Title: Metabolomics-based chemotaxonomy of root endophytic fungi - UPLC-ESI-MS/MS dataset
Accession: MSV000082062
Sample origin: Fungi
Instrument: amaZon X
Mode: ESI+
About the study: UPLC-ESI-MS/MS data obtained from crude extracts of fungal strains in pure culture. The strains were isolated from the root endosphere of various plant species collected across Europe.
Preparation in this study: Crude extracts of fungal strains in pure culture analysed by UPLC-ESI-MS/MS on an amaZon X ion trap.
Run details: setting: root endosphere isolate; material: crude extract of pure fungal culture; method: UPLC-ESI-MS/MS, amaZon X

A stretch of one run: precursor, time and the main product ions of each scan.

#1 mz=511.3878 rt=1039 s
strong (>30%): 256.211 283.192 327.137 495.057 495.352
medium (5-30%): 376.015 388.047 390.052 453.143 465.305 467.449 468.214 471.741 499.680

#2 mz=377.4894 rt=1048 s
strong (>30%): 251.113 293.175
medium (5-30%): 183.089 197.099 213.098 227.156 237.124 252.140 253.131 279.165 283.209 294.179 297.177 307.233

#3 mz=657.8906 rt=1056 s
strong (>30%): 319.190 375.219
medium (5-30%): 320.182 321.198 376.229 377.222
weak (<5%): 305.164 340.243 451.211 623.439 638.327 639.536 645.086

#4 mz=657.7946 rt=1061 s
strong (>30%): 319.204 375.209
medium (5-30%): 320.153 376.226
weak (<5%): 321.193 339.254 377.184

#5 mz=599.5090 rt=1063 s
strong (>30%): 335.178 371.175 415.137 467.249 493.219 531.290 537.301 553.555 555.268 577.745 579.377 581.055 581.466 582.473

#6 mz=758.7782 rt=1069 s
strong (>30%): 664.338 665.333 666.310 693.444 710.293
medium (5-30%): 375.301 502.224 694.434 711.427 712.293 732.678 747.494 753.448 755.563

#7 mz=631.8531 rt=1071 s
strong (>30%): 319.183 375.201 615.428
medium (5-30%): 313.278 320.149 321.251 323.327 335.209 337.314 376.182 591.450
weak (<5%): 523.475 620.946 622.251

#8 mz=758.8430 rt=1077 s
strong (>30%): 664.384 665.356 710.360 711.270
medium (5-30%): 270.987 496.260 601.586 666.293 693.408 703.136 710.806 711.759 728.287 753.866

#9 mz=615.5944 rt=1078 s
strong (>30%): 597.411 598.398
medium (5-30%): 261.139 335.290 337.256 339.288 447.293 505.392 523.442 531.316 541.393 545.364 559.460 599.396

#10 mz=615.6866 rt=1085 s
strong (>30%): 597.413
medium (5-30%): 335.185 337.228 339.268 363.159 505.392 517.287 523.459 524.447 531.374 541.345 559.460 598.430 599.331

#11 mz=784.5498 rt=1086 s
strong (>30%): 502.253 503.242 520.360 597.476 598.371 599.489 718.225 722.401 723.413 736.365 740.091 765.265 766.386 779.360

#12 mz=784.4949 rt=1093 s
strong (>30%): 450.272 511.395 520.323 599.476 703.803 709.321 720.556 750.991 760.616 765.168 766.098 767.324 772.366 781.307

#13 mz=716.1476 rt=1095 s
strong (>30%): 575.502 576.474 668.352
medium (5-30%): 332.119 333.149 334.113 335.109 406.100 669.321 670.373
weak (<5%): 378.118 408.159

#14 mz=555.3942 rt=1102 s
strong (>30%): 361.916 438.284 455.188 456.266 467.157 494.858 511.088 523.258 538.991 544.554
medium (5-30%): 507.210 531.907 534.335 538.127

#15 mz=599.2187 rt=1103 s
strong (>30%): 415.315 500.232 505.877 518.219 531.992 541.270 555.365 572.650 574.303 575.397 576.068 582.351 590.055 597.265

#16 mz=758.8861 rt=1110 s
strong (>30%): 356.992 479.210 610.897 614.051 657.684 659.516 680.215 697.727 702.960 712.657 715.711 722.984 741.616 745.553

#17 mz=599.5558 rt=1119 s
strong (>30%): 385.990 520.649 528.209 537.212 554.249 555.109 556.158 556.586 557.705 570.327 579.898 580.428 580.939 582.751

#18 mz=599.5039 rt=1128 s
strong (>30%): 516.947 536.960 541.866 542.716 545.865 551.860 555.073 556.270 559.021 565.204 573.486 578.838 587.933 591.273

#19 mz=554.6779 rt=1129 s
strong (>30%): 361.845 455.136 493.113 495.667 512.161 552.688
medium (5-30%): 455.328 495.145 496.182 496.364 496.988 508.827 529.089 537.093

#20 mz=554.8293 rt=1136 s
strong (>30%): 362.854 401.334 455.173 477.147 494.266 496.972 507.961 509.615 511.187 512.089 514.819 524.554 535.964 538.929

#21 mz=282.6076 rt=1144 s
strong (>30%): 123.058 165.209 183.115 245.157 247.189 263.206 265.201
medium (5-30%): 114.053 135.060 147.053 149.896 208.958 257.085 264.253

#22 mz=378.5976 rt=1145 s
strong (>30%): 157.100 159.085 171.061 213.191 227.102 253.201 295.118 309.164
medium (5-30%): 145.026 160.997 197.080 255.210 283.231 293.149

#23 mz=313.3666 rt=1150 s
strong (>30%): 257.172 284.934
medium (5-30%): 122.053 125.115 130.019 137.115 145.022 151.022 175.085 222.209 239.108 263.272 270.834 296.022

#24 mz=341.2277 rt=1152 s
strong (>30%): 110.115 111.140 136.990 151.053 181.147 187.000 207.178 267.209 276.178 283.116 285.290 294.804 297.365 328.024

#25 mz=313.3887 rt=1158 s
strong (>30%): 109.093 123.021 136.928 193.147 221.204 223.116 238.116 238.825 257.213
medium (5-30%): 123.144 162.989 176.147 235.052 296.272

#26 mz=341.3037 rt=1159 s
strong (>30%): 149.125 216.147 237.116 247.121 265.106 267.189 283.022 295.147 295.961 296.369 304.272 306.366 322.270 323.078
